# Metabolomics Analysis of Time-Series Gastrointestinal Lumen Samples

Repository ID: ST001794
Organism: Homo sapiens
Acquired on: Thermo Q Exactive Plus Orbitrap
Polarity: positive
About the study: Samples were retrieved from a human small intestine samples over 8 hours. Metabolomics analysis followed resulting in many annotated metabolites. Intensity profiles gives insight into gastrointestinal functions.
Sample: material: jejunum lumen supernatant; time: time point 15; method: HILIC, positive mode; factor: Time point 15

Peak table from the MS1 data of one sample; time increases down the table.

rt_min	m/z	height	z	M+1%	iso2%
8.44	355.1597	1.2e6	1	16	-
8.45	320.1613	5.9e5	1	16	-
8.45	336.1564	3.9e5	1	25	-
8.46	183.0746	5.9e5	-	-	-
8.46	311.1245	4.5e5	-	-	-
8.46	304.1512	3.2e5	-	-	-
8.46	211.0719	2.6e5	-	-	-
8.46	596.3308	2.3e5	2	62	-
8.47	141.0007	2.4e6	1	1	-
8.47	273.1088	1.6e6	1	10	-
8.47	115.1233	1.1e6	-	-	-
8.47	114.0916	8.9e5	-	-	-
8.47	611.1811	2.9e5	-	-	-
8.47	296.1248	5.2e5	-	-	-
8.47	232.1299	3.4e5	-	-	-
8.47	276.1563	3.2e5	-	-	-
8.47	318.1070	2.9e5	-	-	-
8.48	306.1668	1.6e6	1	13	-
8.48	205.1188	1.3e6	1	10	-
8.48	328.1488	6.9e5	-	-	-
8.48	300.1085	3.5e5	-	-	-
8.49	265.1223	7.8e5	-	-	-
8.49	214.0308	5.6e5	-	-	-
8.49	401.2879	3.1e5	1	29	-
8.49	469.2782	2.9e5	1	24	-
8.50	329.1174	3.5e5	-	-	-
8.50	303.1671	3.1e5	-	-	-
8.50	245.1137	3.0e5	-	-	-
8.50	325.1491	3.0e5	-	-	-
8.50	363.0907	2.6e5	-	-	-
8.50	401.2042	2.4e5	-	-	-
8.51	411.1861	1.1e6	-	-	-
8.51	258.1108	7.6e5	1	9	-
8.51	389.2039	7.5e5	-	-	-
8.51	76.0395	7.1e5	-	-	-
8.51	155.0931	5.4e5	-	-	-
8.51	381.0803	3.0e5	-	-	-
8.51	320.1825	2.7e5	-	-	-
8.51	458.2522	2.7e5	1	30	-
8.51	318.1668	2.4e5	-	-	-
